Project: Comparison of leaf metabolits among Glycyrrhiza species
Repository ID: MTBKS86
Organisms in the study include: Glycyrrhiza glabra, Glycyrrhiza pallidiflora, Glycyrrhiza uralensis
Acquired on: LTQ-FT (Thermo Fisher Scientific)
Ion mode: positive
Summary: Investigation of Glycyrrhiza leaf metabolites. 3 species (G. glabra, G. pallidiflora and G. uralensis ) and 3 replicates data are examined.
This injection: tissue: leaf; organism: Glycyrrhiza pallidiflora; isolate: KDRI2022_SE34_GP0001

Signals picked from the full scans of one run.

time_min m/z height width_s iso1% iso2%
32.78 804.350 2.7e4 8 81 -
32.78 806.388 2.6e4 9 - -
32.78 579.385 2.5e4 9 - -
32.78 393.160 2.3e4 9 - -
32.81 1017.325 3.6e4 9 55 -
32.81 208.395 2.9e4 17 - -
32.84 494.260 7.8e4 11 - -
32.84 979.273 5.7e4 9 - -
32.84 1041.343 4.7e4 13 67 -
32.84 208.390 4.0e4 6 - -
32.84 479.119 3.5e4 10 - -
32.84 317.066 2.9e4 10 - -
32.84 528.139 2.8e4 29 75 -
32.84 538.228 2.5e4 8 - -
32.84 271.188 2.2e4 6 - -
32.84 628.184 2.0e4 11 - -
32.84 543.184 2.0e4 14 - -
32.86 436.218 1.0e5 8 28 -
32.86 499.215 6.1e4 14 - -
32.86 647.131 5.8e4 14 22 -
32.86 312.592 5.6e4 14 19 -
32.86 1271.328 4.8e4 8 43 -
32.86 1249.346 2.9e4 10 - -
32.86 419.191 2.5e4 11 - -
32.86 312.595 2.0e4 14 - -
32.89 441.173 1.0e5 14 15 -
32.89 647.148 5.1e4 14 - -
32.89 551.083 4.9e4 11 39 -
32.89 1175.272 4.0e4 8 56 -
32.89 1197.255 3.6e4 8 - -
32.89 208.389 3.3e4 8 - -
32.89 644.150 3.1e4 8 - -
32.92 573.085 8.0e4 12 - -
32.92 450.197 2.1e4 18 - -
32.97 569.187 6.7e4 11 26 -
32.97 521.259 5.2e4 5 32 -
32.97 591.169 2.4e4 10 - -
32.97 543.222 2.2e4 11 - -
33.00 538.286 1.0e5 14 17 -
33.00 373.222 4.8e4 5 - -
33.00 413.215 2.5e4 14 - -
33.03 503.249 2.6e4 10 - -
33.03 391.233 2.0e4 8 - -
33.06 433.113 4.7e4 6 20 -
33.06 377.042 4.6e4 18 - -
33.06 656.256 4.4e4 15 - -
33.06 661.211 3.8e4 15 34 -
33.06 523.348 3.6e4 15 37 -
33.06 271.188 2.9e4 29 - -
33.06 611.364 2.5e4 9 - -
33.08 639.229 4.1e4 14 25 -
33.10 435.092 5.8e4 6 - -
33.10 309.998 5.1e4 72 - -
33.10 433.168 2.8e4 12 - -
33.10 949.262 2.6e4 9 46 -
33.10 622.344 2.6e4 11 - -
33.10 428.213 2.6e4 11 - -
33.10 627.299 2.3e4 12 - -
33.12 624.229 8.2e4 11 42 -
33.12 629.185 6.2e4 11 33 -
33.12 698.230 4.2e4 10 28 -
33.12 681.203 2.9e4 11 36 -
33.12 703.185 2.1e4 11 58 -
33.15 457.074 2.2e4 10 - -
33.17 380.032 6.4e4 8 - -
33.17 377.042 4.2e4 8 - -
33.17 419.170 2.7e4 10 28 -
33.19 598.250 7.8e4 12 21 -
33.19 603.205 7.3e4 10 21 -
33.22 595.166 8.2e4 12 36 -
33.22 617.148 2.0e4 12 - -
33.24 492.244 4.0e4 16 25 -
33.24 555.242 2.8e4 9 - -
33.24 550.286 2.1e4 7 - -
33.24 519.190 2.0e4 11 - -
33.26 609.218 9.9e4 11 35 -
33.26 541.190 9.4e4 11 37 -
33.26 626.245 6.6e4 12 43 -
33.26 631.200 5.8e4 12 29 -
33.26 441.160 4.4e4 12 - -
33.26 497.200 3.5e4 19 - -
33.26 1023.335 2.5e4 21 - -
33.26 436.224 2.4e4 11 - -
33.26 469.354 2.2e4 40 37 -
33.29 667.298 9.7e4 11 31 -
33.29 525.364 5.5e4 14 33 -
33.29 419.191 4.5e4 9 - -
33.29 441.168 3.1e4 14 - -
33.29 436.205 2.8e4 12 30 -
33.29 475.218 2.7e4 11 - -
33.29 547.345 2.1e4 11 - -
33.29 311.995 2.0e4 11 - -
33.29 625.276 2.0e4 19 - -
33.33 559.142 7.9e4 12 18 -
33.33 611.288 1.9e4 65 - -
33.35 609.349 6.2e4 12 30 -
33.35 537.161 6.0e4 12 33 -
33.35 472.092 3.6e4 4 27 -
33.35 379.039 3.2e4 27 - -
33.37 554.187 8.1e4 12 38 -
33.37 533.129 4.8e4 11 - -
33.37 438.233 1.9e4 12 - -
33.40 287.055 4.9e4 6 - -
33.40 485.238 2.5e4 12 - -
33.44 914.236 5.2e4 7 43 -
33.44 919.136 3.1e4 8 49 -
33.44 224.550 2.7e4 6 - -
33.47 471.075 7.0e4 13 20 -
33.47 468.082 4.3e4 10 58 -
33.47 919.171 3.0e4 7 46 -
33.47 224.550 2.8e4 10 - -
33.47 438.234 2.4e4 9 - -
33.47 1057.383 2.4e4 14 67 -
33.47 985.260 2.3e4 10 - -
33.47 828.293 2.3e4 11 42 -
33.47 533.061 2.2e4 8 - -
33.49 963.278 6.4e4 10 59 21
33.49 285.058 3.6e4 10 - -
33.54 810.400 3.3e4 64 - -
33.54 271.188 3.2e4 13 - -
33.54 729.276 2.5e4 10 - -
33.56 388.160 2.8e4 4 - -
33.59 695.183 6.0e4 9 33 -
33.59 436.218 4.4e4 9 - -
33.59 810.875 2.5e4 69 - -
33.61 393.115 5.1e4 7 - -
33.61 236.184 2.0e4 42 - -
33.63 810.902 3.2e4 68 58 -
33.63 271.189 2.4e4 18 - -
33.66 476.213 9.5e4 11 22 -
33.66 235.178 6.3e4 56 - -
33.66 543.314 4.6e4 10 - -
33.66 629.244 2.8e4 10 - -
33.68 521.332 3.1e4 10 53 -
33.70 388.150 2.7e4 12 14 -
33.70 393.105 2.3e4 10 - -
33.73 1169.393 4.0e4 8 65 -
33.73 609.348 3.0e4 10 32 -
33.73 993.289 2.7e4 6 - -
33.75 667.298 9.3e4 10 34 -
33.75 729.283 8.9e4 8 - -
33.75 711.271 4.3e4 10 51 -
33.75 746.295 3.5e4 8 - -
33.75 751.227 3.4e4 10 31 -
33.75 1023.335 2.9e4 10 75 -
33.75 746.272 2.9e4 8 33 -
33.75 497.200 2.1e4 33 - -
33.77 380.032 6.9e4 23 27 -
33.77 395.202 4.4e4 10 - -
33.77 751.251 3.5e4 7 23 -
33.77 709.412 2.5e4 11 - -
33.79 933.267 4.7e4 9 50 -
33.79 463.124 3.0e4 6 - -
33.82 553.262 1.9e4 9 - -
33.87 373.213 7.1e4 11 17 -
33.87 373.219 4.7e4 12 - -
33.87 395.194 3.9e4 12 - -
33.87 767.420 3.7e4 10 36 -
33.89 235.181 1.0e5 12 - -
33.89 494.260 2.3e4 11 - -
33.89 499.215 2.2e4 11 - -
33.89 627.299 2.0e4 16 - -
33.92 729.276 6.2e4 9 51 -
33.92 700.212 5.0e4 11 43 -
33.92 683.219 4.5e4 9 33 -
33.92 764.314 4.3e4 9 - -
33.92 613.284 3.5e4 9 - -
33.92 705.188 3.1e4 9 - -
33.92 705.167 3.0e4 11 44 -
33.95 472.093 5.2e4 5 - -
33.95 1169.395 3.9e4 8 - -
33.95 392.116 3.8e4 9 - -
33.95 495.184 3.6e4 9 - -
33.95 769.269 2.8e4 9 - -
33.95 443.189 2.5e4 13 - -
33.95 490.229 1.9e4 16 - -
33.98 438.234 5.8e4 10 19 -
33.98 379.039 3.8e4 49 - -
33.98 963.217 2.5e4 7 - -
33.98 985.260 2.5e4 8 - -
33.98 235.541 2.4e4 8 - -
33.98 1153.303 2.1e4 7 - -
34.00 224.549 5.4e4 12 24 -
34.00 451.110 5.0e4 5 - -
34.00 477.139 4.8e4 8 - -
34.02 309.998 5.2e4 34 - -
34.02 923.215 3.7e4 12 - -
34.02 449.084 2.9e4 10 - -
34.02 551.103 2.1e4 10 - -
34.02 311.996 2.1e4 15 - -
34.04 224.557 4.3e4 8 46 -
34.04 692.132 3.8e4 8 - -
34.04 1131.319 3.7e4 5 52 -
34.04 235.545 3.2e4 14 - -
34.04 577.121 2.9e4 8 - -
34.04 459.596 2.3e4 7 - -
34.04 225.056 2.1e4 11 - -
34.04 705.135 2.0e4 10 - -
34.04 499.179 2.0e4 14 - -
34.07 471.075 1.0e5 12 26 -
34.07 919.171 1.0e5 8 57 18
34.07 450.107 9.9e4 12 - -
34.07 366.174 6.7e4 13 - -
34.07 224.554 5.7e4 12 35 -
34.07 371.129 5.4e4 13 - -
34.07 224.553 5.2e4 11 38 -
34.07 1057.382 3.9e4 12 69 -
34.07 287.049 3.8e4 11 - -
34.07 916.184 3.6e4 8 - -
34.07 914.215 3.5e4 8 - -
34.07 897.210 3.2e4 8 - -
34.07 914.182 2.9e4 8 59 -
34.07 235.541 2.8e4 14 - -
34.07 225.052 2.7e4 7 - -
34.07 1153.235 2.6e4 8 56 -
34.07 287.053 2.0e4 7 - -
34.09 224.556 3.8e4 12 - -
34.09 644.313 3.8e4 8 - -
34.09 627.287 3.1e4 7 - -
34.09 224.548 3.0e4 11 - -
34.09 468.082 2.5e4 7 - -
34.09 993.289 2.3e4 6 - -
34.11 819.233 6.5e4 7 40 -
34.11 649.269 4.4e4 7 42 -
34.14 611.364 4.0e4 15 42 -
34.14 949.202 3.5e4 6 - -
34.14 814.277 2.9e4 8 - -
34.14 525.364 2.8e4 14 - -
34.14 460.151 2.2e4 14 - -
34.16 714.319 4.7e4 8 - -
34.16 367.179 4.2e4 8 - -
34.16 556.203 3.9e4 10 - -
34.16 561.158 3.8e4 8 - -
34.16 719.274 3.4e4 7 - -
34.18 308.001 7.2e4 55 - -
34.18 371.122 6.9e4 10 16 -
34.18 446.202 6.8e4 6 - -
34.18 366.167 6.2e4 10 18 -
34.18 589.211 3.9e4 9 - -
34.18 476.249 2.9e4 9 - -
34.18 584.255 2.6e4 11 - -
34.18 697.292 2.6e4 6 - -
34.18 271.188 2.2e4 29 - -
34.21 693.192 5.3e4 23 34 -
34.21 555.111 4.9e4 7 - -
34.21 454.192 4.3e4 9 - -
34.21 823.256 3.7e4 10 - -
34.21 1121.575 3.7e4 9 72 -
34.21 475.113 3.4e4 26 - -
34.21 521.171 2.8e4 10 - -
34.21 435.129 2.3e4 9 - -
34.23 451.158 9.8e4 9 16 -
34.23 933.267 9.3e4 7 36 -
34.23 453.118 3.3e4 16 - -
34.23 459.133 2.8e4 20 - -
34.23 459.142 2.7e4 18 - -
34.23 481.130 2.3e4 13 - -
34.26 521.260 5.1e4 11 - -
34.26 377.042 4.9e4 28 - -
34.26 281.564 3.0e4 4 - -
34.26 580.260 2.6e4 6 - -
34.26 452.213 1.9e4 7 - -
34.28 1007.340 8.5e4 7 - -
34.28 543.242 8.3e4 16 18 -
34.28 453.173 4.2e4 6 - -
34.28 808.267 4.2e4 10 - -
34.30 665.386 1.1e5 10 28 -
34.30 538.286 5.2e4 13 - -
34.30 585.099 3.2e4 10 - -
34.30 503.249 2.1e4 13 - -
34.30 963.278 2.1e4 7 - -
34.33 281.564 9.5e4 7 - -
34.33 281.573 5.8e4 8 - -
34.33 1125.274 5.4e4 6 - -
34.33 315.086 4.7e4 10 - -
34.33 1171.413 3.4e4 14 101 -
34.35 1063.234 2.8e4 6 - -
34.37 479.103 8.6e4 9 25 -
34.37 621.203 2.9e4 9 - -
34.37 317.066 2.1e4 9 - -
34.37 501.094 2.1e4 10 - -
34.37 239.555 1.9e4 7 - -
34.42 1037.351 8.1e4 7 57 -
34.42 817.220 4.4e4 7 - -
34.42 764.314 4.1e4 10 54 -
34.42 885.379 4.0e4 7 - -
34.42 912.351 2.3e4 6 - -
34.45 769.269 4.9e4 10 30 -
34.45 633.346 3.7e4 10 - -
34.45 311.995 2.1e4 63 - -
34.47 729.276 4.6e4 10 - -
34.47 813.223 4.4e4 10 - -
34.47 490.228 2.1e4 8 - -
34.49 433.113 4.8e4 7 - -
34.49 495.184 2.0e4 15 - -
34.52 271.188 2.9e4 18 - -
34.52 473.202 2.7e4 12 - -
34.52 1029.322 2.2e4 7 - -
34.54 1007.341 7.9e4 13 56 17
34.54 424.217 5.0e4 4 34 -
34.54 376.035 4.5e4 55 - -
34.54 429.172 3.6e4 5 - -
34.54 760.325 3.3e4 6 - -
34.54 533.223 2.9e4 7 - -
34.54 392.228 2.1e4 7 - -
34.56 1217.414 4.7e4 5 51 -
34.56 609.349 4.6e4 10 - -
34.56 563.176 3.2e4 6 - -
34.56 765.280 3.0e4 5 - -
34.56 555.205 2.7e4 10 - -
34.56 550.250 2.5e4 6 - -
34.58 429.173 7.7e4 9 - -
34.58 665.282 7.3e4 17 31 -
34.58 465.137 3.6e4 11 22 -
34.58 389.181 3.4e4 7 - -
34.58 419.170 2.1e4 13 - -
34.58 525.364 1.9e4 9 - -
34.62 684.220 9.4e4 11 29 -
34.62 380.032 7.3e4 27 - -
34.62 684.239 7.2e4 9 32 -
34.62 689.174 7.0e4 11 - -
34.62 667.194 5.2e4 11 - -
34.62 463.124 4.7e4 9 - -
34.62 689.193 4.3e4 10 - -
34.62 771.402 3.4e4 9 - -
34.62 642.203 2.9e4 10 - -
34.62 526.192 2.6e4 9 - -
34.62 438.234 2.4e4 10 - -
34.62 451.291 2.1e4 14 - -
34.66 647.159 4.7e4 11 - -
34.66 649.214 3.2e4 11 - -
34.66 460.182 3.1e4 11 - -
34.66 443.155 2.4e4 16 - -
34.66 541.299 2.1e4 11 - -
34.66 342.117 2.0e4 11 - -
34.66 525.231 2.0e4 20 - -
34.70 519.208 9.7e4 7 - -
34.70 665.206 4.5e4 8 - -
34.70 520.275 2.8e4 11 - -
34.70 271.188 2.7e4 35 - -
34.75 479.155 7.7e4 8 - -
34.75 536.234 5.9e4 8 - -
34.75 541.190 5.3e4 8 - -
34.75 501.137 4.6e4 7 - -
34.77 496.182 7.6e4 7 - -
34.77 702.261 3.8e4 11 - -
34.77 443.228 3.7e4 8 - -
34.77 624.359 3.7e4 10 - -
34.77 478.249 3.3e4 7 - -
34.77 917.307 3.0e4 12 49 -
34.77 461.224 2.7e4 7 - -
34.77 504.172 2.0e4 8 - -
34.80 629.315 5.1e4 8 - -
34.80 607.333 4.1e4 12 - -
34.80 707.217 4.0e4 10 - -
34.80 1023.267 2.4e4 5 - -
34.80 509.127 2.2e4 8 - -
34.82 654.240 6.9e4 8 - -
34.84 659.195 8.9e4 8 20 -
34.84 626.302 4.9e4 8 41 -
34.84 631.257 4.7e4 8 - -
34.84 637.213 3.8e4 7 - -
34.84 449.108 3.5e4 7 - -
34.84 416.174 3.1e4 11 - -
34.86 1353.633 7.6e4 5 63 -
34.86 476.249 5.1e4 10 - -
34.86 481.205 4.3e4 8 - -
34.86 379.039 3.5e4 11 - -
34.89 971.486 9.0e4 6 - -
34.89 308.001 7.4e4 40 - -
34.89 281.591 2.6e4 7 - -
34.89 492.244 2.6e4 13 - -
34.89 655.159 2.1e4 5 - -
34.89 311.995 2.1e4 11 - -
34.89 768.402 2.1e4 25 - -
34.89 589.194 2.1e4 15 - -
34.91 281.588 6.2e4 8 - -
34.91 281.582 4.0e4 8 - -
34.91 850.314 2.2e4 6 - -
34.93 1237.621 4.2e4 6 - -
34.93 1121.493 2.0e4 6 - -
34.96 815.277 5.3e4 10 47 -
34.96 786.247 3.8e4 7 - -
34.96 267.555 3.6e4 7 - -
34.98 483.220 9.8e4 8 - -
34.98 478.265 9.6e4 8 - -
34.98 479.189 6.4e4 8 - -
34.98 309.998 6.0e4 87 - -
34.98 624.229 5.6e4 8 - -
34.98 607.203 5.1e4 7 - -
34.98 459.148 4.0e4 10 - -
34.98 267.549 3.3e4 6 - -
34.98 629.185 3.0e4 8 - -
34.98 457.193 2.8e4 6 - -
34.98 1120.563 2.8e4 8 - -
34.98 667.298 1.9e4 10 - -
35.00 461.224 3.1e4 8 - -
35.00 380.022 2.2e4 339 - -
35.03 663.284 6.6e4 7 - -
35.03 658.329 6.5e4 7 - -
